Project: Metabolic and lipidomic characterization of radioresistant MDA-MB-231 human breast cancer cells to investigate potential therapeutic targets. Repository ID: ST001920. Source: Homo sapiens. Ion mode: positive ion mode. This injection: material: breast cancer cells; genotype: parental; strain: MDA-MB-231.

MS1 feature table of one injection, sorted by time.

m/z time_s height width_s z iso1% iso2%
1044.2 100 1.6e4 1 - - -
782.5 101 3.1e4 4 - - -
1009.6 101 2.6e4 5 - - -
704.6 101 2.3e4 7 - - -
824.7 101 1.8e4 1 - - -
756.6 101 1.6e4 5 - - -
804.6 101 3.2e4 2 - - -
1008.8 101 2.6e4 3 - - -
585.1 101 2.3e4 12 - - -
733.9 101 2.2e4 2 - - -
703.4 101 2.2e4 7 - - -
810.6 101 2.2e4 9 - - -
613.1 101 2.2e4 7 - - -
809.9 101 2.0e4 6 - - -
632.5 101 1.6e4 1 - - -
797.3 101 1.6e4 2 - - -
1072.7 101 1.6e4 3 - - -
1041.8 101 1.6e4 13 - - -
626.3 101 2.1e4 7 - - -
640.5 101 2.0e4 7 - - -
624.0 101 1.7e4 7 - - -
611.2 101 3.2e4 5 - - -
1014.6 101 2.5e4 4 - - -
508.6 101 2.5e4 4 - - -
625.1 101 2.2e4 15 - - -
808.3 101 2.1e4 1 - - -
806.5 101 2.0e4 14 - - -
828.4 101 1.9e4 11 - - -
1014.8 101 1.8e4 2 - - -
793.2 101 1.8e4 7 - - -
812.7 101 1.6e4 2 - - -
686.0 101 1.6e4 6 - - -
721.4 101 2.3e4 3 - - -
1035.1 101 1.8e4 7 - - -
1169.5 101 1.8e4 5 - - -
747.6 101 3.0e4 6 - - -
608.8 101 2.9e4 12 - - -
832.7 101 2.6e4 6 1 77 -
579.0 101 2.6e4 2 - - -
746.2 101 2.4e4 1 - - -
1043.3 101 2.1e4 2 1 55 -
794.9 101 1.7e4 3 - - -
633.0 101 1.7e4 7 - - -
759.1 101 2.6e4 4 - - -
746.9 101 2.3e4 1 - - -
837.3 101 1.8e4 1 1 83 -
791.2 101 1.9e4 4 - - -
1042.5 101 1.8e4 4 - - -
811.7 102 2.1e4 1 - - -
596.9 102 1.8e4 3 - - -
522.5 102 1.6e4 4 - - -
609.8 102 2.8e4 8 - - -
822.8 102 2.1e4 13 - - -
642.1 102 2.0e4 8 - - -
791.5 102 1.7e4 1 - - -
1033.2 102 1.7e4 5 - - -
780.5 102 1.7e4 8 - - -
816.8 102 2.5e4 2 - - -
593.5 102 2.3e4 5 - - -
614.9 102 2.2e4 6 - - -
626.4 102 2.1e4 7 - - -
1037.0 102 2.0e4 6 - - -
835.9 102 1.9e4 4 1 75 -
985.4 102 1.9e4 4 - - -
1055.7 102 1.8e4 1 - - -
590.8 102 1.8e4 4 - - -
614.2 102 1.8e4 5 - - -
769.4 102 1.6e4 3 - - -
826.4 102 1.6e4 3 - - -
895.9 102 2.1e4 5 1 55 -
776.3 102 2.0e4 13 - - -
523.1 102 1.7e4 9 - - -
730.6 102 1.6e4 2 - - -
613.8 102 1.6e4 2 - - -
718.5 102 3.1e4 6 - - -
592.6 102 2.8e4 4 - - -
808.6 102 2.7e4 7 - - -
703.5 102 2.2e4 7 - - -
563.4 102 2.1e4 2 - - -
1168.7 102 1.8e4 2 - - -
1035.0 102 1.6e4 3 - - -
537.2 102 1.8e4 4 - - -
842.2 102 1.7e4 1 - - -
599.0 102 1.6e4 7 - - -
757.9 102 2.1e4 2 - - -
1058.3 102 2.1e4 1 - - -
834.7 102 1.6e4 3 - - -
626.7 102 2.0e4 15 - - -
838.2 102 1.7e4 1 - - -
611.2 103 2.9e4 3 - - -
563.1 103 2.5e4 8 - - -
1056.8 103 2.0e4 5 1 87 -
707.8 103 1.9e4 5 - - -
824.6 103 1.8e4 4 - - -
641.8 103 1.8e4 7 - - -
1038.5 103 1.6e4 3 - - -
748.7 103 1.6e4 2 1 76 -
798.9 103 2.7e4 5 - - -
1036.2 103 2.0e4 9 - - -
790.4 103 2.0e4 7 - - -
629.2 103 1.9e4 2 - - -
783.5 103 1.9e4 4 - - -
796.4 103 1.9e4 8 - - -
721.5 103 1.7e4 4 - - -
812.6 103 1.6e4 6 1 65 -
777.0 103 1.6e4 4 - - -
815.8 103 2.0e4 7 - - -
1037.9 103 1.9e4 4 - - -
703.7 103 1.8e4 2 - - -
622.8 103 1.7e4 1 - - -
1057.3 103 1.6e4 7 - - -
1072.6 103 2.1e4 5 - - -
776.0 103 1.6e4 2 - - -
593.9 103 2.3e4 5 - - -
508.8 103 1.9e4 3 - - -
596.2 103 1.9e4 5 - - -
821.4 103 1.9e4 3 - - -
827.9 103 1.7e4 6 - - -
720.2 103 2.8e4 1 - - -
768.4 103 2.6e4 6 - - -
594.3 103 2.4e4 2 - - -
1034.4 103 2.0e4 9 - - -
836.2 103 1.8e4 3 - - -
580.4 103 1.6e4 8 - - -
762.8 103 2.2e4 2 - - -
1038.9 103 1.9e4 3 - - -
810.7 103 1.9e4 6 - - -
1089.2 103 1.9e4 1 - - -
684.0 103 1.8e4 3 - - -
504.5 103 1.8e4 8 - - -
613.3 103 1.8e4 4 - - -
783.1 103 1.6e4 1 - - -
775.3 103 1.9e4 3 - - -
623.3 103 1.8e4 6 - - -
1072.3 103 1.7e4 5 - - -
533.1 103 1.6e4 6 - - -
836.5 103 1.6e4 7 - - -
734.1 103 1.6e4 1 - - -
1036.5 104 2.2e4 7 - - -
831.3 104 2.2e4 11 - - -
744.4 104 2.0e4 3 - - -
795.6 104 1.9e4 2 - - -
563.2 104 2.8e4 5 - - -
815.0 104 2.4e4 14 - - -
815.2 104 2.3e4 9 - - -
748.5 104 2.2e4 3 - - -
1072.0 104 1.7e4 9 - - -
799.5 104 2.3e4 1 - - -
735.4 104 2.1e4 2 - - -
612.3 104 1.8e4 5 - - -
780.6 104 1.6e4 7 - - -
794.4 104 2.1e4 10 - - -
783.6 104 2.1e4 3 - - -
773.4 104 1.7e4 5 - - -
1168.9 104 1.7e4 2 - - -
757.5 104 1.6e4 1 - - -
624.2 104 1.9e4 9 - - -
617.1 104 1.8e4 2 - - -
773.6 104 1.8e4 3 - - -
608.9 104 3.2e4 3 - - -
614.9 104 3.2e4 2 - - -
800.1 104 2.9e4 2 - - -
808.6 104 2.8e4 4 - - -
625.1 104 2.6e4 13 - - -
817.2 104 2.6e4 6 - - -
762.9 104 2.0e4 4 - - -
1043.2 104 1.9e4 4 - - -
810.9 104 1.7e4 1 - - -
1015.8 104 1.7e4 3 - - -
595.4 104 2.4e4 3 - - -
721.4 104 2.3e4 4 - - -
593.8 104 2.1e4 1 - - -
835.2 104 2.0e4 7 - - -
806.5 104 1.9e4 6 1 55 -
772.6 104 1.9e4 9 - - -
798.3 104 1.9e4 13 - - -
563.6 104 1.8e4 2 - - -
578.7 104 3.2e4 13 - - -
794.5 104 2.5e4 5 - - -
832.1 104 2.1e4 3 - - -
627.9 104 1.7e4 11 - - -
564.2 104 1.7e4 7 - - -
1034.9 104 1.7e4 3 - - -
959.9 104 1.7e4 1 - - -
906.8 104 1.6e4 1 - - -
508.7 105 2.4e4 3 - - -
706.5 105 2.4e4 3 - - -
578.1 105 2.3e4 4 - - -
579.3 105 2.1e4 2 - - -
813.6 105 2.0e4 3 - - -
622.9 105 2.0e4 15 - - -
600.6 105 1.9e4 5 - - -
805.8 105 1.9e4 6 - - -
769.4 105 1.8e4 5 - - -
752.5 105 1.8e4 5 - - -
835.5 105 1.8e4 3 - - -
986.5 105 1.7e4 7 - - -
688.0 105 1.6e4 1 - - -
772.9 105 2.0e4 4 - - -
730.5 105 1.8e4 6 - - -
